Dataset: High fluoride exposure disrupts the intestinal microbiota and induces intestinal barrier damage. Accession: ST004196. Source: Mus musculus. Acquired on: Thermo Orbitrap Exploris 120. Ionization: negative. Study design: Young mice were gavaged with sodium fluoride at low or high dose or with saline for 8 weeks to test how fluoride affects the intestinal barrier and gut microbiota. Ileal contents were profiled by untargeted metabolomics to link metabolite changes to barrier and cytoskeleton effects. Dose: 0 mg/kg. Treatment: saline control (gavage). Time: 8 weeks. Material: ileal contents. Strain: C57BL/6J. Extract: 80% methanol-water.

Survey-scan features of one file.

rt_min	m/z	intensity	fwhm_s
4.90	939.585	7.1e5	4
4.90	509.268	6.9e5	4
4.90	891.557	6.2e5	3
4.90	818.626	6.1e5	2
4.90	878.564	5.6e5	3
4.90	401.127	5.3e5	4
4.90	204.139	4.9e5	3
4.90	94.617	4.0e5	3
4.91	837.549	3.0e6	3
4.91	101.934	2.7e6	36
4.91	933.496	1.5e6	3
4.91	523.220	1.4e6	4
4.91	204.145	7.7e5	3
4.91	962.604	7.0e5	4
4.91	528.221	6.4e5	4
4.91	918.494	4.2e5	4
4.91	181.071	3.9e5	63
4.91	117.928	3.4e6	23
4.91	132.923	2.2e6	3
4.91	675.445	1.8e6	2
4.91	915.489	1.7e6	4
4.91	909.045	1.5e6	3
4.91	97.068	5.6e5	2
4.91	633.361	5.0e5	4
4.92	879.528	2.7e6	4
4.92	696.906	1.1e6	3
4.92	871.588	1.1e6	3
4.92	887.550	7.4e5	4
4.92	268.163	6.9e5	3
4.92	203.888	5.9e5	3
4.92	483.295	5.5e5	4
4.92	301.147	4.6e5	7
4.92	471.278	1.0e6	4
4.92	410.288	1.0e6	4
4.92	495.296	6.4e5	4
4.92	499.751	5.7e5	2
4.92	418.226	5.4e5	5
4.92	512.330	5.4e5	3
4.93	446.256	1.9e6	4
4.93	922.570	9.2e5	4
4.93	856.595	7.1e5	3
4.93	565.246	1.8e6	2
4.93	501.762	1.5e6	4
4.93	495.259	8.4e5	4
4.93	932.584	6.5e5	4
4.93	637.358	6.5e5	5
4.93	501.297	6.3e5	2
4.93	497.312	5.2e5	4
4.94	511.327	1.2e6	3
4.94	448.306	9.3e5	3
4.94	917.493	9.1e5	4
4.94	503.258	8.1e5	1
4.94	214.859	6.3e5	11
4.94	583.257	5.3e5	2
4.94	607.129	2.6e6	2
4.94	475.266	1.9e6	2
4.94	555.210	1.5e6	2
4.94	745.252	1.0e6	3
4.94	935.554	9.0e5	4
4.94	609.363	8.0e5	8
4.94	479.338	4.7e5	2
4.94	279.767	4.7e5	7
4.94	128.035	4.0e5	17
4.95	447.133	9.2e5	4
4.95	621.363	5.6e5	2
4.95	607.349	4.9e5	4
4.95	177.092	4.6e5	2
4.95	623.343	1.8e6	3
4.95	347.207	1.5e6	3
4.95	663.212	8.2e5	7
4.95	487.306	6.0e5	2
4.95	449.326	5.4e5	2
4.95	277.770	5.3e5	4
4.96	593.359	3.3e6	3
4.96	316.632	9.4e5	9
4.96	643.311	7.9e5	3
4.96	693.284	4.7e5	2
4.96	101.024	4.5e5	40
4.96	289.617	4.0e5	5
4.96	457.317	1.4e6	2
4.96	525.303	1.4e6	26
4.96	217.853	1.3e6	11
4.96	649.196	4.7e5	3
4.97	492.763	2.0e6	4
4.97	477.305	7.5e5	3
4.97	591.135	4.1e5	3
4.97	603.317	3.8e5	3
4.97	783.577	3.8e6	2
4.97	491.210	1.2e6	2
4.97	327.217	9.5e5	2
4.97	427.261	8.4e5	2
4.97	269.175	6.6e5	3
4.97	433.317	4.5e5	3
4.97	512.304	4.2e5	6
4.97	536.358	4.0e5	3
4.98	647.342	2.3e6	3
4.98	509.221	1.3e6	2
4.98	234.819	9.4e5	9
4.98	539.215	8.3e5	3
4.98	317.640	7.8e5	12
4.98	759.287	2.2e6	3
4.98	634.305	1.7e6	6
4.98	596.362	1.2e6	3
4.98	632.301	1.1e6	2
4.98	395.207	9.8e5	3
4.98	459.273	5.1e5	3
4.98	595.243	4.6e5	20
4.98	529.263	4.4e5	2
4.98	316.778	8.0e5	5
4.98	641.263	6.8e5	8
4.99	727.239	6.9e5	2
4.99	295.609	1.5e6	14
4.99	552.332	1.0e6	3
4.99	409.317	1.0e6	3
4.99	260.108	4.4e5	16
5.00	495.332	7.9e5	6
5.00	372.221	5.9e5	3
5.00	414.285	4.8e5	2
5.00	627.193	4.0e5	6
5.00	483.273	1.6e6	19
5.00	519.279	4.5e5	10
5.01	448.306	3.1e6	3
5.01	595.384	1.2e6	3
5.01	404.247	4.7e5	6
5.01	548.231	4.6e5	3
5.01	519.332	4.3e5	2
5.02	362.290	1.6e6	2
5.02	505.316	1.1e6	3
5.02	607.420	6.6e5	15
5.02	457.262	6.1e5	6
5.02	352.262	5.9e5	2
5.02	279.614	5.1e5	15
5.02	593.333	4.7e5	3
5.02	526.322	2.0e6	2
5.02	349.214	1.5e6	2
5.02	257.175	5.1e5	3
5.02	484.276	4.5e5	17
5.03	620.289	2.7e6	2
5.03	471.311	8.3e5	4
5.03	499.272	4.9e5	8
5.03	117.928	3.2e6	5
5.03	513.290	1.4e6	21
5.03	633.359	8.9e5	5
5.03	771.276	4.2e5	4
5.04	283.067	5.7e5	9
5.04	293.178	2.2e6	27
5.04	471.132	6.0e5	2
5.04	499.247	4.0e5	1
5.05	473.274	1.6e6	2
5.05	545.314	1.5e6	7
5.05	731.273	6.8e5	4
5.05	495.258	5.8e5	3
5.05	499.308	2.9e6	3
5.05	465.322	1.1e6	3
5.05	419.316	5.4e5	3
5.05	677.335	5.4e5	2
5.05	657.330	4.8e5	8
5.05	407.326	1.4e6	2
5.05	574.294	9.9e5	3
5.05	611.379	4.7e5	3
5.05	555.211	3.8e5	5
5.06	590.324	1.4e6	2
5.06	962.635	1.0e6	2
5.06	538.352	6.8e5	3
5.06	622.336	6.7e5	2
5.06	702.279	4.0e5	3
5.06	516.217	6.2e5	2
5.06	455.326	5.5e5	2
5.06	408.184	5.5e5	3
5.06	389.269	4.4e5	3
5.06	617.343	3.8e5	2
5.07	431.327	1.4e6	2
5.07	507.205	8.4e5	3
5.07	374.200	5.0e5	10
5.07	507.333	3.9e5	5
5.08	116.931	5.1e5	1
5.08	383.206	3.9e5	3
5.08	464.291	1.6e6	2
5.08	546.320	1.2e6	4
5.08	433.259	9.9e5	3
5.08	489.321	7.3e5	3
5.08	485.238	4.7e5	2
5.09	446.236	3.0e6	3
5.09	729.257	1.8e6	3
5.09	398.200	1.1e6	10
5.09	639.374	1.1e6	3
5.09	605.332	6.9e5	7
5.09	540.216	6.9e5	2
5.09	749.576	4.2e5	2
5.09	607.348	4.0e5	5
5.09	115.920	3.0e6	6
5.09	499.200	1.5e6	8
5.09	553.268	1.2e6	2
5.09	413.163	1.2e6	2
5.09	349.214	1.2e6	2
5.09	471.310	9.8e5	2
5.09	843.620	6.2e5	1
5.09	481.338	5.6e5	2
5.09	721.526	5.1e5	2
5.09	535.258	4.3e5	2
5.10	647.342	4.6e5	3
5.10	635.379	1.5e6	3
5.10	623.379	1.1e6	3
5.10	501.287	4.0e5	6
5.11	195.811	1.5e6	11
5.11	311.222	8.0e5	3
5.11	577.270	7.3e5	2
5.11	459.132	6.2e5	3
5.11	495.311	5.5e5	2
5.11	384.221	4.1e5	2
5.11	503.300	3.9e5	4
5.11	315.254	8.6e5	2
5.11	419.316	5.3e5	3
5.11	499.290	4.1e5	3
5.12	623.343	7.1e5	3
5.12	893.522	4.4e5	2
5.12	477.322	3.9e5	3
5.12	448.218	2.0e6	3
5.12	793.509	1.2e6	2
5.12	551.286	9.7e5	3
5.12	489.731	9.2e5	3
5.12	511.325	6.3e5	3
5.12	533.153	5.9e5	3
5.13	421.199	2.7e6	2
5.13	565.247	1.4e6	3
5.13	503.158	1.3e6	3
5.13	447.311	8.6e5	3
5.13	493.316	8.4e5	3
5.13	591.353	8.2e5	3
5.13	637.358	7.7e5	3
5.13	851.551	7.6e5	2
5.13	483.153	7.4e5	3
5.13	453.210	1.1e6	3
5.13	411.202	1.1e6	4
5.13	777.515	7.7e5	2
5.14	391.284	3.6e6	2
5.14	511.273	1.4e6	11
5.14	480.278	2.9e6	10
5.15	115.920	3.4e6	3
5.15	416.302	4.7e5	2
5.15	637.395	1.3e6	4
5.15	397.222	1.2e6	3
5.15	404.301	8.9e5	2
5.15	849.536	5.1e5	2
5.16	435.274	3.3e6	3
5.16	575.285	8.0e5	3
5.16	639.410	6.1e5	3
5.16	524.232	4.0e5	6
5.16	563.231	2.2e6	3
5.16	509.311	1.2e6	3
5.16	309.170	9.2e5	2
5.16	499.285	6.1e5	2
5.17	481.281	8.2e5	11
5.17	405.264	7.8e5	3
5.17	459.296	6.3e5	3
5.17	433.343	4.1e5	2
5.17	589.283	7.1e5	11
5.17	239.128	4.8e5	3
5.18	117.928	3.7e6	3
5.18	115.920	3.6e6	2
5.18	227.107	7.9e5	2
5.18	426.322	4.0e5	2
5.18	442.307	1.3e6	2
5.18	445.295	1.3e6	2
5.18	460.306	8.9e5	2
5.18	651.374	5.5e5	5
5.18	491.301	5.3e5	3
5.19	595.384	1.9e6	3
5.19	431.185	8.8e5	2
5.19	411.333	1.3e6	2
5.19	495.332	7.6e5	3
5.19	490.262	6.8e5	10
5.19	479.337	6.7e5	3
5.19	527.305	5.6e5	3
5.19	394.295	5.1e5	2
5.20	218.852	4.8e5	52
5.20	160.935	4.1e5	16
5.20	91.004	3.4e6	34
5.20	328.161	6.5e5	14
5.21	631.348	2.8e6	4
5.21	629.333	1.1e6	3
5.21	565.301	9.5e5	2
5.21	609.363	5.6e5	3
5.21	621.400	4.6e5	4
5.21	413.217	1.6e6	3
5.22	115.920	3.7e6	2
5.22	192.928	9.3e5	49
5.22	619.348	7.9e5	4
5.22	896.416	7.6e5	7
5.22	401.149	6.9e5	15
5.22	283.191	4.4e5	2
5.23	653.390	2.3e6	3
5.23	409.343	5.4e5	2
5.23	482.294	3.2e6	10
5.23	607.348	1.2e6	3
5.23	280.622	9.6e5	26
5.23	281.248	6.6e5	17
5.24	239.128	1.5e6	2
5.24	732.097	6.5e5	6
5.24	538.320	3.6e6	10
5.25	418.307	2.0e6	2
5.25	429.179	6.5e5	14
5.25	349.165	5.4e5	3
5.25	400.147	2.2e6	16
5.25	442.089	8.1e5	13
5.26	382.175	1.1e6	17
5.26	449.327	8.6e5	3
5.26	646.426	4.3e5	13
5.26	461.148	1.5e6	3
5.27	115.920	3.6e6	2
5.27	639.374	1.9e6	3
5.27	410.200	1.5e6	3
5.27	458.286	2.0e6	3
5.27	663.338	1.5e6	3
5.27	444.086	7.4e5	14
5.27	558.212	5.2e5	3
5.27	510.125	4.6e5	3
5.28	194.082	2.3e6	2
5.28	402.144	7.3e5	16
5.28	493.281	5.9e5	19
5.28	373.222	1.8e6	3
5.28	397.222	7.8e5	3
5.28	199.851	7.2e5	48
5.28	609.364	6.5e5	3
5.28	486.281	5.5e5	3
5.29	399.238	6.0e5	3
5.29	541.283	3.9e5	11
5.29	115.920	3.6e6	7
5.29	325.184	1.1e6	34
5.29	509.288	5.8e5	33
5.29	479.319	4.7e5	46
5.30	455.246	5.2e5	23
5.32	607.348	1.3e6	3
5.32	460.306	7.1e5	2
5.32	619.384	6.9e5	3
5.32	401.265	4.2e5	2
5.32	497.294	3.9e5	36
5.33	300.124	1.1e6	2
5.33	266.103	5.1e5	2
5.33	389.269	4.1e5	3
5.33	663.338	1.7e6	2
5.33	649.359	4.7e5	3
5.34	435.274	7.0e5	4
5.34	311.222	3.0e6	3
5.34	439.179	4.2e5	10
5.35	411.238	1.2e6	2
5.35	277.770	6.8e5	31
5.35	428.276	5.6e5	2
5.35	600.323	3.9e5	14
5.36	471.311	5.4e5	3
5.36	445.295	4.7e5	3
5.36	491.301	3.8e5	2
5.36	599.319	1.2e6	15
5.36	410.176	1.2e6	14
5.36	279.767	6.7e5	31
5.37	279.160	1.2e6	4
5.37	540.336	2.4e6	12
5.37	400.215	2.4e6	13
5.37	498.190	2.0e6	2
5.37	492.278	1.9e6	18
5.37	316.778	6.2e5	51
5.37	434.241	6.1e5	3
5.37	733.289	4.1e5	2
5.38	371.065	4.1e5	3
5.39	578.326	2.9e6	2
5.39	415.262	5.4e5	2
5.39	491.227	4.0e5	2
5.39	249.149	1.9e6	2
5.39	476.277	5.6e5	3
5.39	593.369	3.9e5	6
5.40	359.222	9.8e5	9
5.40	487.326	5.9e5	2
5.40	543.299	4.4e5	12
5.40	631.384	1.1e6	3
5.40	339.166	1.1e6	2
5.40	623.416	4.4e5	2
5.41	444.332	7.9e5	2
5.41	399.238	5.6e5	2
5.41	309.206	5.2e5	3
5.42	447.311	1.5e6	2
5.42	442.291	8.6e5	2
5.42	564.330	4.6e5	3
5.42	469.295	4.1e5	3
5.42	285.207	8.8e5	2
5.42	729.257	5.7e5	2
5.43	117.928	3.1e6	5
5.43	466.307	2.9e6	61
5.43	492.763	4.8e5	3
5.43	115.920	3.5e6	3
5.43	783.577	3.4e6	2
5.43	391.284	2.4e6	2
5.43	539.215	8.1e5	2
5.43	509.220	4.8e5	2
5.43	427.261	4.3e5	2
5.43	537.215	3.9e5	3
5.43	510.184	3.9e5	2
5.44	595.384	2.0e6	3
5.44	494.361	1.4e6	25
5.44	459.272	9.3e5	3
5.44	491.209	7.9e5	2
